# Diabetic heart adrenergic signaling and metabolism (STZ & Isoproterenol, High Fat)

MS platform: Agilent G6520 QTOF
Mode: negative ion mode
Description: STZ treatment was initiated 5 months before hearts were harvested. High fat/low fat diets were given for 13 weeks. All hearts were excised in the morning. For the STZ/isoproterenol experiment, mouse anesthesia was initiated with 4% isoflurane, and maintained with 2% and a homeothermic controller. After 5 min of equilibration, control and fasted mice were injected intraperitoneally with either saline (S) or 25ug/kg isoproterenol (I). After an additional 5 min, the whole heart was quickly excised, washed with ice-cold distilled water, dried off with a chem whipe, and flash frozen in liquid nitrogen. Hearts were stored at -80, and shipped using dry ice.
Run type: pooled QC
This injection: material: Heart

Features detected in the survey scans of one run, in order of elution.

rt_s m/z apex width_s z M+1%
101 390.112 8.5e2 7 - -
102 325.008 2.7e3 6 - -
102 274.039 2.5e3 11 - -
102 249.026 1.7e3 7 - -
102 487.257 1.3e3 16 - -
102 317.079 1.1e3 8 - -
102 486.236 9.1e2 10 - -
103 232.913 3.3e3 10 - -
103 275.093 1.3e3 14 - -
103 164.968 9.8e2 11 - -
103 389.109 9.0e2 7 - -
103 472.226 8.6e2 9 - -
104 162.829 1.1e3 15 - -
104 228.920 1.0e3 13 - -
105 286.895 1.1e3 10 - -
105 208.924 1.0e3 12 - -
105 160.833 9.2e2 13 - -
105 176.973 8.8e2 14 - -
105 407.255 8.6e2 7 - -
106 141.008 3.3e3 13 - -
106 887.527 9.7e2 14 - -
107 116.959 1.6e3 18 - -
107 848.547 1.5e3 8 - -
107 446.183 1.3e3 6 - -
107 199.794 9.8e2 10 - -
107 198.885 9.1e2 8 - -
108 825.476 1.3e3 10 - -
108 195.801 1.2e3 12 - -
108 136.883 1.2e3 12 - -
108 180.919 1.2e3 12 - -
108 826.468 1.1e3 29 1 54
108 136.925 9.1e2 12 - -
109 197.797 1.6e3 21 - -
109 357.094 9.1e2 14 - -
110 315.083 2.5e3 9 - -
110 547.277 1.8e3 23 1 58
110 601.307 1.4e3 9 - -
110 545.260 1.1e3 12 - -
111 537.246 1.0e3 14 - -
112 431.201 2.6e3 19 - -
112 576.307 2.3e3 24 - -
112 600.491 2.1e3 15 1 46
112 277.047 1.6e3 8 - -
112 593.313 1.1e3 12 - -
113 551.297 2.6e3 9 - -
113 493.202 2.3e3 20 - -
113 550.290 2.1e3 20 - -
113 519.242 1.7e3 23 - -
113 434.229 1.7e3 4 - -
113 523.271 1.4e3 9 - -
113 565.250 1.2e3 7 - -
113 447.247 1.0e3 12 - -
114 629.503 4.1e3 16 1 30
114 459.234 2.8e3 20 - -
114 507.233 2.7e3 22 - -
114 517.207 2.2e3 7 - -
114 521.254 2.1e3 37 - -
114 508.237 2.1e3 20 - -
114 676.455 1.9e3 15 - -
114 519.236 1.7e3 12 - -
114 509.240 1.6e3 24 - -
114 568.322 1.2e3 9 - -
114 496.243 8.7e2 5 - -
115 457.219 4.6e3 20 1 29
115 504.289 3.7e3 22 1 38
115 449.159 2.4e3 11 - -
115 581.937 2.3e3 19 - -
115 549.286 2.3e3 22 - -
115 443.310 2.0e3 8 - -
115 495.209 2.0e3 12 - -
115 542.307 1.9e3 8 - -
115 603.939 1.4e3 37 - -
115 455.204 1.4e3 15 1 46
115 683.570 1.3e3 13 - -
115 241.069 1.1e3 5 - -
115 684.566 9.8e2 12 - -
115 243.174 9.3e2 19 - -
116 518.284 1.8e3 8 - -
116 447.171 1.6e3 4 - -
116 596.278 1.5e3 9 1 53
116 568.314 1.4e3 18 - -
116 123.002 1.4e3 6 - -
116 314.081 1.3e3 4 - -
116 591.303 1.2e3 32 - -
116 612.281 1.2e3 19 - -
116 146.071 1.0e3 11 - -
116 570.317 9.6e2 15 - -
116 420.263 9.6e2 15 - -
116 681.295 9.0e2 17 - -
116 597.278 8.8e2 12 - -
116 614.268 8.5e2 8 - -
117 585.327 4.0e3 18 - -
117 513.209 3.6e3 20 1 34
117 653.277 2.4e3 16 1 40
117 508.315 2.1e3 18 1 48
117 511.203 1.8e3 18 - -
117 529.267 1.6e3 15 - -
117 660.246 1.5e3 9 - -
117 278.112 1.5e3 6 - -
117 443.120 1.3e3 9 - -
